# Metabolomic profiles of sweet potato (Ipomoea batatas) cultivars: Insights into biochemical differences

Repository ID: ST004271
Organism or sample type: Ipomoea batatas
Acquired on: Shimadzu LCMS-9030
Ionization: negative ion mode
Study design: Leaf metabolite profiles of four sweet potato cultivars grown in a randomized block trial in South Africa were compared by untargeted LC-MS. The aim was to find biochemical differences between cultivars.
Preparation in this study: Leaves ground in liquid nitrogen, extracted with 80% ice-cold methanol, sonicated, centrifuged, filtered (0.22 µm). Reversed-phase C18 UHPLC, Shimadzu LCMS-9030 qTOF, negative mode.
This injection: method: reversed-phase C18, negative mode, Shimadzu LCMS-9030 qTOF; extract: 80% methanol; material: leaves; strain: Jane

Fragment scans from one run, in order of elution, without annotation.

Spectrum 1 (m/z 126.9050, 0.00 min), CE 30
126.9061|100

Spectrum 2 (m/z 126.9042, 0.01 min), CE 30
126.9032|100

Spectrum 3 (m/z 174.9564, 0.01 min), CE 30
138.3945|100

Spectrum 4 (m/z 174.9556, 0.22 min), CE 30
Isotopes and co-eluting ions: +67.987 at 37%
103.3519|100

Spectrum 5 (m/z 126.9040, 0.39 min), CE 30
126.9043|100

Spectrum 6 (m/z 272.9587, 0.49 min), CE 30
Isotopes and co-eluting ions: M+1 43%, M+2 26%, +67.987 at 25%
114.9877|100

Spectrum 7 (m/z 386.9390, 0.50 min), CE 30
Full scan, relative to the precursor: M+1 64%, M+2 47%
114.9889|43,
158.9783|100

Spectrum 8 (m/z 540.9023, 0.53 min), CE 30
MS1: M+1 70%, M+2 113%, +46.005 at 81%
114.9891|40,
158.9775|100,
244.9633|24,
302.0353|7

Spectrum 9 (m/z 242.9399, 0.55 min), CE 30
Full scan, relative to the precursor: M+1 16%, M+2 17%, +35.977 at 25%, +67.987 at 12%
114.9887|100,
130.9810|10

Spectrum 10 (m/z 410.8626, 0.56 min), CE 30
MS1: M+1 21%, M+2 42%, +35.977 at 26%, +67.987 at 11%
114.9884|49,
130.9847|4,
158.9779|100

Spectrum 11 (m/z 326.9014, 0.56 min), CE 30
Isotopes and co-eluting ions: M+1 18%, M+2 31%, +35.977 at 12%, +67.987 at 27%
114.9883|100,
115.0654|4,
130.9826|14,
158.9777|18

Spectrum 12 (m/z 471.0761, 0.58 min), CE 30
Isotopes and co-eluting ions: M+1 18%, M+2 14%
119.0368|23,
128.9592|55,
143.0350|22,
179.0556|46,
341.1094|100

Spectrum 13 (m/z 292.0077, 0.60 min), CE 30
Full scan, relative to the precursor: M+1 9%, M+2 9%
109.0287|5,
127.0393|10,
173.0440|5,
191.0560|100

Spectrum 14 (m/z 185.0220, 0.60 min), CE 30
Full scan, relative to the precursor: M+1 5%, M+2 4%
110.9851|100

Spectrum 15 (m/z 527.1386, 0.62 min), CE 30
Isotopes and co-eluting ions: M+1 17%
110.9849|16,
152.9955|4,
185.0219|100

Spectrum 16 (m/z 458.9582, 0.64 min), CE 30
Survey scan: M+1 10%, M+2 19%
111.0084|100,
191.0203|84,
191.0556|42

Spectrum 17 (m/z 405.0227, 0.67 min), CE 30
111.0083|70,
125.0096|100,
167.0214|18,
168.9977|43,
191.0210|31,
196.9935|96

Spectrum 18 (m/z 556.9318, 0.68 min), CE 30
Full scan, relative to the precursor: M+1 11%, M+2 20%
111.0084|21,
129.0177|6,
173.0070|8,
191.0198|100,
228.9734|8,
364.8982|8

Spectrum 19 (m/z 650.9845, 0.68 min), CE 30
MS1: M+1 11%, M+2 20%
111.0068|11,
191.0192|100,
458.9610|10

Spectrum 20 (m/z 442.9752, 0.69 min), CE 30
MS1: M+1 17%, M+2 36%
111.0088|56,
126.9886|22,
168.9991|28,
191.0203|21,
234.9505|100,
338.9622|15

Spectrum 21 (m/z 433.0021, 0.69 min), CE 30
111.0086|100,
191.0208|64,
203.0191|34,
284.8948|10

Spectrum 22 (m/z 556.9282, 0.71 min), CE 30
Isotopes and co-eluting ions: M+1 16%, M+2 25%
111.0082|40,
191.0191|100,
228.9723|7

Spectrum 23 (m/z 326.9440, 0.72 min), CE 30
111.0082|100,
129.0199|11,
191.0603|7

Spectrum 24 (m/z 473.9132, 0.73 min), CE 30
155.9514|40,
212.9863|100,
361.2359|12

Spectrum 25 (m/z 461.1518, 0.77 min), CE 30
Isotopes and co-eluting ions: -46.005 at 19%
111.0097|100

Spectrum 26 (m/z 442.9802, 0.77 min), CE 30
111.0085|100,
167.0184|14,
168.9986|44,
191.0187|33,
222.9845|24,
234.9510|66,
276.9567|18,
308.9842|26

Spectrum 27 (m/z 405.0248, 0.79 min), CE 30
111.0085|100,
125.0094|94,
167.0210|12,
168.9986|36,
191.0208|40,
191.0547|17,
195.0179|13,
196.9947|39,
229.0567|25

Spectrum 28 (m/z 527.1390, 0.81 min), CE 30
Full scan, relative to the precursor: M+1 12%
110.9852|11,
185.0220|100

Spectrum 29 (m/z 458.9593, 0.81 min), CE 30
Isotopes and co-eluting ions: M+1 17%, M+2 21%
111.0085|100,
117.0179|17,
191.0205|83,
191.0564|22

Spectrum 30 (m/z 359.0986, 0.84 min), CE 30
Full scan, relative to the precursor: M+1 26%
135.0450|100

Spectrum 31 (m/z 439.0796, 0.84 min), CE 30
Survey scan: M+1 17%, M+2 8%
191.0184|100

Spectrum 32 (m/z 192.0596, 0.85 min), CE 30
112.0113|100

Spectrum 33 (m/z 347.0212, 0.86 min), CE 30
111.0077|100,
115.0025|34,
182.9774|30,
191.0533|28

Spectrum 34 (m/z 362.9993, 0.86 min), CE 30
111.0079|100,
115.0022|9,
133.0148|17,
191.7962|5

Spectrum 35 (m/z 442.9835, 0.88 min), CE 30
111.0083|97,
191.0190|100,
427.7910|35

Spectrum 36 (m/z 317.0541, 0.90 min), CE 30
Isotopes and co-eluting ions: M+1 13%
122.9772|50,
148.9915|46,
164.9855|81,
206.9969|59,
225.0067|96,
317.0512|100

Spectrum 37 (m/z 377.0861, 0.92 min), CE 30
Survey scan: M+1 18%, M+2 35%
191.0552|100

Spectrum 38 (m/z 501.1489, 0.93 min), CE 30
159.0292|100

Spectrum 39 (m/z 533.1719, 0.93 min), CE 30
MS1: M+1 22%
191.0557|100

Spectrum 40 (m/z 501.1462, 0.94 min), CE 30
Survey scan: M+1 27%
484.3023|100

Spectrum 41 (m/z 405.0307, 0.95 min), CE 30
111.0084|100,
191.0189|46,
191.0561|78

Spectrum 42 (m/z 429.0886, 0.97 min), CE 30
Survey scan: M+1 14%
191.0563|100

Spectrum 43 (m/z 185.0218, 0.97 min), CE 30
110.9849|100

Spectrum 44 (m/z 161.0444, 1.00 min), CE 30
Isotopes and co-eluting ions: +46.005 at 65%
118.2638|100

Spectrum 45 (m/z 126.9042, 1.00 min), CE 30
126.9052|100

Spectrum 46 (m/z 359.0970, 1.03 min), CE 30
135.0449|100

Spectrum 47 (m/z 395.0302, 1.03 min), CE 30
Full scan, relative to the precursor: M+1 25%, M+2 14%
153.0191|100

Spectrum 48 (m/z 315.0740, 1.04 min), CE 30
108.0210|100

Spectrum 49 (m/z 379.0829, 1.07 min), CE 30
188.3863|100

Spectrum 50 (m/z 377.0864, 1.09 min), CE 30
183.6587|100

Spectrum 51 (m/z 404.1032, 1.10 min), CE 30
161.0242|100,
168.7445|23

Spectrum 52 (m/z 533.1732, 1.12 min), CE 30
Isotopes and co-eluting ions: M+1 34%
191.0555|100,
352.8036|9

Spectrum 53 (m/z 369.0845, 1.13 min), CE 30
135.0450|100

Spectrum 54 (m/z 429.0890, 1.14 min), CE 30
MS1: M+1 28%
191.0566|100

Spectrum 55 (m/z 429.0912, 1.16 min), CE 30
191.0561|100

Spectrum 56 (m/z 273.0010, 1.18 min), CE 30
100.7618|100

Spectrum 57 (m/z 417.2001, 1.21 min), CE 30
128.0366|80,
146.0464|100,
148.4673|55

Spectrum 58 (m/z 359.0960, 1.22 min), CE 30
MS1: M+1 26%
135.0436|35,
182.0211|100,
197.0456|85

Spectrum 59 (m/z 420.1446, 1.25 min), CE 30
128.0350|100

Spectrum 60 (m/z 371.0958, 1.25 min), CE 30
173.0452|100
